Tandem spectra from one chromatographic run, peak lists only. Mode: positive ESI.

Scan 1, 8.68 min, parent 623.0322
M/Z;Abund
287.9344;4.9
289.9302;5.2
290.9140;5.4
331.9440;11.3
333.9379;4.8
351.9474;5.1
393.9648;19.7
413.9727;12.3
415.9657;14.6
452.3594;10.4
453.3589;4.9
455.9821;15.6
457.9823;5.0
475.9886;23.1
477.9846;36.3
478.9828;5.4
540.0040;100.0
541.0047;11.6
558.0167;23.3
620.5340;6.0
621.4058;7.0
623.0302;93.0

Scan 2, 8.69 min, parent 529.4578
M/Z;Abund
121.0708;4.3
151.0739;5.5
181.0672;8.2
209.0624;3.5
235.0826;3.5
251.1482;100.0
252.1527;11.6
255.1046;4.9
294.1646;3.9
529.4570;19.0

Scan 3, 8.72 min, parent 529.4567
M/Z;Abund
181.0588;4.4
193.0653;3.4
209.0633;4.3
251.1172;3.4
251.1483;100.0
252.1503;17.0
527.2020;3.8
527.3752;3.8
529.4547;17.1

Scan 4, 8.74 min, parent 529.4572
M/Z;Abund
123.0153;4.7
159.0990;4.6
197.0593;4.7
207.0768;4.4
209.0607;9.4
211.0768;4.2
251.1473;100.0
252.1487;11.1
255.1056;4.1
527.2755;5.1
529.4547;16.1

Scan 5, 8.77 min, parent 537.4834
M/Z;Abund
95.0563;1.5
107.0616;1.6
119.0588;1.9
121.0746;1.6
123.0159;2.9
133.0812;2.0
157.0744;1.9
159.0951;3.2
161.1106;1.8
171.0969;1.6
181.0664;1.9
193.0662;1.8
195.0424;2.4
221.1000;1.6
237.0990;2.6
256.2483;2.8
307.1371;1.5
335.1779;1.9
534.4156;2.0
535.2658;10.5
535.4463;2.7
537.4839;100.0

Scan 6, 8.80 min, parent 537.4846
M/Z;Abund
95.0582;1.5
119.0594;1.9
123.0167;3.2
145.0803;1.8
147.0948;1.7
172.1022;1.6
173.1107;2.4
181.0632;2.1
197.0591;1.9
209.0586;1.6
212.1360;2.2
237.0938;1.7
247.1240;1.5
292.1532;1.3
311.2864;1.4
423.2383;1.3
507.2674;1.7
534.4997;1.5
535.2709;7.8
535.3245;1.9
535.5146;1.4
537.4839;100.0

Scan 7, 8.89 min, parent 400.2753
M/Z;Abund
123.0175;5.1
237.0935;4.7
400.2755;100.0

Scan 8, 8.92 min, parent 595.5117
M/Z;Abund
105.0413;3.4
123.0159;6.4
165.0350;2.8
197.0581;4.3
223.0798;3.6
237.0949;2.9
251.0764;2.9
253.1265;5.5
295.1392;4.3
310.3011;3.3
317.1988;100.0
318.2024;29.8
321.1637;3.1
323.1435;2.9
335.2117;2.8
592.5129;5.6
593.2792;8.3
593.5125;25.5

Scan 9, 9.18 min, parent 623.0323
M/Z;Abund
287.9338;5.0
289.9326;5.2
329.9459;4.6
331.9455;7.3
333.9400;4.0
351.9517;9.0
353.9454;4.1
391.9712;4.3
393.9651;24.5
413.9713;13.8
415.9682;13.2
455.9839;16.4
457.9799;6.6
475.9901;17.1
477.9861;40.2
540.0038;98.4
541.0073;14.6
558.0163;25.1
559.0163;4.1
619.5256;4.6
621.4117;13.8
623.0314;100.0

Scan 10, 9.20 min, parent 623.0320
M/Z;Abund
269.9262;4.1
289.9322;3.7
311.9374;4.4
331.9440;9.4
351.9543;6.7
391.9676;3.7
393.9635;23.0
413.9718;11.4
415.9677;13.6
455.9850;15.8
457.9761;6.7
475.9892;19.1
477.9851;30.9
540.0037;84.7
541.0062;10.5
558.0153;29.2
621.4151;16.3
623.0325;100.0

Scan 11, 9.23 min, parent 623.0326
M/Z;Abund
269.9276;4.8
289.9331;6.2
290.9160;5.7
292.9122;4.3
329.9479;4.1
331.9453;12.1
351.9515;9.1
353.9488;6.2
393.9633;17.6
395.9624;4.7
413.9722;11.4
415.9673;11.9
455.9846;19.9
457.9803;6.8
475.9915;20.1
477.9861;33.5
478.9839;5.2
540.0045;100.0
541.0097;10.3
558.0157;31.4
621.4156;12.8
623.0320;97.1

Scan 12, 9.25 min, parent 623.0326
M/Z;Abund
269.9258;5.4
287.9381;5.1
289.9316;5.7
290.9155;4.5
291.9266;4.8
331.9442;15.5
333.9411;4.1
351.9524;7.0
353.9485;7.0
373.9549;5.1
393.9644;24.4
413.9712;14.4
415.9666;13.1
455.9820;17.4
457.9785;4.5
475.9908;23.9
477.9858;36.5
540.0044;86.8
541.0060;9.8
558.0168;31.0
621.4158;14.7
623.0317;100.0

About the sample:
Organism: Lyngbya sp.
MS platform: impact HD
Latitude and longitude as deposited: 5.89 N, 162.10 W
Setting: Palmyra Atoll
Extract: dichloromethane-methanol (2:1)
Material: cyanobacterial biomass
Data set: Moorena bouillonii extracts
